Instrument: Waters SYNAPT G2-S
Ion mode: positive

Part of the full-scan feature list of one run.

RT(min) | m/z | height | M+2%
10.78 | 858.705 | 5.7e2 | -
10.78 | 335.167 | 5.7e2 | -
10.78 | 787.549 | 5.6e2 | -
10.78 | 857.697 | 5.5e2 | -
10.78 | 804.655 | 4.8e2 | -
10.78 | 842.669 | 4.6e2 | -
10.78 | 638.567 | 4.3e2 | -
10.78 | 809.740 | 4.3e2 | -
10.78 | 783.724 | 4.0e2 | -
10.78 | 792.707 | 3.9e2 | -
10.78 | 787.608 | 3.8e2 | -
10.78 | 846.751 | 3.7e2 | -
10.78 | 354.282 | 3.6e2 | -
10.80 | 703.545 | 6.6e2 | -
10.80 | 418.265 | 3.6e2 | -
10.82 | 759.502 | 2.0e3 | 24
10.82 | 699.501 | 1.4e3 | -
10.82 | 716.478 | 1.1e3 | -
10.82 | 864.677 | 5.4e2 | -
10.82 | 803.654 | 4.6e2 | -
10.82 | 538.364 | 4.4e2 | -
10.82 | 677.514 | 4.0e2 | -
10.82 | 734.538 | 3.8e2 | -
10.82 | 743.537 | 3.7e2 | -
10.82 | 729.563 | 3.6e2 | -
10.83 | 928.693 | 8.6e2 | -
10.83 | 516.425 | 7.1e2 | -
10.83 | 789.637 | 6.5e2 | -
10.83 | 745.536 | 6.5e2 | -
10.83 | 770.565 | 6.3e2 | -
10.83 | 537.486 | 4.4e2 | -
10.83 | 813.639 | 4.0e2 | -
10.85 | 533.308 | 5.7e2 | -
10.85 | 818.668 | 5.4e2 | -
10.85 | 891.669 | 5.2e2 | -
10.85 | 895.710 | 4.6e2 | -
10.85 | 827.706 | 4.3e2 | -
10.85 | 816.644 | 3.7e2 | -
10.85 | 606.473 | 3.6e2 | -
10.87 | 313.185 | 3.7e2 | -
10.89 | 694.545 | 5.9e3 | 9
10.89 | 715.476 | 2.5e3 | -
10.89 | 655.475 | 1.9e3 | -
10.89 | 650.520 | 1.8e3 | -
10.89 | 671.449 | 1.5e3 | -
10.89 | 553.638 | 6.8e2 | -
10.89 | 661.464 | 6.7e2 | -
10.89 | 776.619 | 4.5e2 | -
10.89 | 561.362 | 4.1e2 | -
10.89 | 784.608 | 3.6e2 | -
10.90 | 884.666 | 1.2e3 | -
10.90 | 677.438 | 1.1e3 | -
10.90 | 556.408 | 8.2e2 | -
10.90 | 682.517 | 7.3e2 | -
10.90 | 656.503 | 7.2e2 | -
10.90 | 801.639 | 4.4e2 | -
10.90 | 714.588 | 3.9e2 | -
10.90 | 483.220 | 3.7e2 | -
10.92 | 703.452 | 9.6e2 | -
10.92 | 522.472 | 5.7e2 | -
10.92 | 481.472 | 5.6e2 | -
10.92 | 505.446 | 5.2e2 | -
10.92 | 789.626 | 5.1e2 | -
10.92 | 775.616 | 4.0e2 | -
10.92 | 920.715 | 3.8e2 | -
10.92 | 1034.808 | 3.7e2 | -
10.94 | 796.730 | 7.0e2 | -
10.94 | 731.524 | 4.2e2 | -
10.95 | 803.648 | 8.2e2 | -
10.95 | 611.448 | 6.7e2 | -
10.95 | 831.667 | 5.8e2 | -
10.95 | 539.379 | 5.6e2 | -
10.95 | 361.368 | 4.9e2 | -
10.95 | 614.481 | 3.6e2 | -
10.97 | 840.640 | 2.0e3 | -
10.97 | 733.539 | 6.8e2 | -
10.97 | 627.426 | 6.2e2 | -
10.97 | 610.184 | 4.4e2 | -
10.97 | 884.756 | 3.7e2 | -
10.97 | 199.180 | 3.6e2 | -
10.97 | 828.652 | 3.6e2 | -
10.99 | 350.254 | 4.1e2 | -
10.99 | 705.513 | 3.7e2 | -
11.01 | 656.493 | 5.1e2 | -
11.01 | 761.570 | 4.6e2 | -
11.01 | 638.474 | 4.0e2 | -
11.02 | 664.508 | 2.6e3 | -
11.02 | 684.575 | 5.1e2 | -
11.02 | 895.717 | 5.0e2 | -
11.02 | 612.458 | 4.1e2 | -
11.02 | 312.362 | 3.9e2 | -
11.02 | 594.452 | 3.8e2 | -
11.05 | 429.239 | 1.3e3 | -
11.05 | 843.680 | 1.2e3 | -
11.05 | 822.755 | 1.1e3 | -
11.05 | 826.625 | 1.1e3 | -
11.05 | 848.767 | 9.7e2 | -
11.05 | 796.737 | 9.6e2 | -
11.05 | 869.698 | 7.8e2 | -
11.05 | 820.735 | 7.5e2 | -
11.05 | 815.659 | 6.6e2 | -
11.05 | 605.475 | 5.4e2 | -
11.05 | 727.543 | 5.4e2 | -
11.05 | 874.785 | 5.3e2 | -
11.05 | 551.501 | 5.3e2 | -
11.05 | 792.593 | 5.2e2 | -
11.05 | 414.269 | 4.9e2 | -
11.05 | 700.522 | 4.8e2 | -
11.05 | 917.686 | 4.8e2 | -
11.05 | 787.621 | 4.8e2 | -
11.05 | 921.734 | 4.7e2 | -
11.05 | 612.644 | 4.6e2 | -
11.05 | 839.708 | 4.6e2 | -
11.05 | 717.564 | 4.4e2 | -
11.05 | 830.671 | 4.4e2 | -
11.05 | 509.458 | 4.3e2 | -
11.05 | 868.643 | 4.3e2 | -
11.05 | 698.590 | 4.3e2 | -
11.05 | 701.528 | 4.2e2 | -
11.05 | 351.099 | 4.0e2 | -
11.05 | 690.531 | 3.7e2 | -
11.05 | 870.740 | 3.7e2 | -
11.05 | 740.678 | 3.6e2 | -
11.07 | 485.302 | 4.1e3 | -
11.07 | 796.613 | 2.6e3 | -
11.07 | 776.624 | 5.2e2 | -
11.07 | 537.485 | 4.6e2 | -
11.07 | 672.532 | 4.1e2 | -
11.07 | 761.604 | 4.1e2 | -
11.07 | 379.193 | 3.9e2 | -
11.07 | 512.377 | 3.9e2 | -
11.07 | 853.724 | 3.8e2 | -
11.07 | 771.563 | 3.7e2 | -
11.07 | 556.439 | 3.7e2 | -
11.07 | 353.032 | 3.7e2 | -
11.09 | 487.304 | 5.6e2 | -
11.09 | 789.635 | 4.9e2 | -
11.09 | 570.455 | 3.9e2 | -
11.09 | 906.685 | 3.6e2 | -
11.10 | 469.328 | 4.0e3 | 7
11.10 | 841.672 | 6.6e2 | -
11.10 | 301.074 | 5.3e2 | -
11.10 | 818.673 | 5.0e2 | -
11.10 | 583.403 | 4.4e2 | -
11.10 | 846.753 | 3.8e2 | -
11.12 | 173.079 | 4.9e2 | -
11.12 | 649.482 | 3.8e2 | -
11.12 | 775.612 | 3.8e2 | -
11.14 | 559.517 | 7.3e2 | -
11.14 | 271.060 | 4.9e2 | -
11.14 | 537.535 | 4.8e2 | -
11.14 | 801.627 | 3.7e2 | -
11.15 | 752.585 | 2.6e3 | -
11.15 | 486.305 | 1.5e3 | -
11.15 | 401.237 | 1.0e3 | -
11.15 | 691.489 | 7.0e2 | -
11.15 | 351.017 | 6.5e2 | -
11.15 | 553.367 | 5.4e2 | -
11.15 | 706.504 | 4.9e2 | -
11.15 | 575.491 | 4.5e2 | -
11.15 | 561.358 | 3.7e2 | -
11.15 | 839.289 | 3.6e2 | -
11.17 | 621.448 | 7.9e2 | -
11.17 | 447.347 | 6.0e2 | -
11.17 | 689.531 | 5.3e2 | -
11.17 | 537.395 | 3.9e2 | -
11.17 | 813.696 | 3.9e2 | -
11.19 | 705.522 | 6.8e2 | -
11.19 | 550.343 | 6.4e2 | -
11.19 | 908.703 | 5.0e2 | -
11.19 | 614.483 | 4.4e2 | -
11.19 | 700.581 | 4.0e2 | -
11.19 | 516.428 | 3.9e2 | -
11.19 | 813.601 | 3.9e2 | -
11.19 | 646.461 | 3.8e2 | -
11.21 | 700.570 | 7.3e2 | -
11.21 | 351.014 | 6.7e2 | -
11.21 | 622.451 | 5.7e2 | -
11.21 | 600.520 | 4.8e2 | -
11.21 | 675.514 | 4.7e2 | -
11.22 | 726.621 | 4.2e2 | -
11.24 | 593.417 | 6.8e3 | 15
11.24 | 577.443 | 4.2e3 | 10
11.24 | 572.487 | 3.2e3 | -
11.24 | 383.315 | 2.0e3 | -
11.24 | 464.350 | 9.8e2 | -
11.24 | 505.183 | 9.6e2 | -
11.24 | 783.723 | 4.2e2 | -
11.24 | 821.738 | 3.8e2 | -
11.24 | 548.441 | 3.6e2 | -
11.26 | 708.561 | 2.4e3 | -
11.26 | 448.375 | 1.1e3 | -
11.26 | 489.211 | 6.9e2 | -
11.26 | 810.761 | 5.0e2 | -
11.26 | 748.553 | 4.5e2 | -
11.26 | 811.753 | 3.9e2 | -
11.26 | 870.739 | 3.8e2 | -
11.27 | 580.515 | 4.9e2 | -
11.27 | 855.689 | 3.9e2 | -
11.29 | 449.359 | 6.8e2 | -
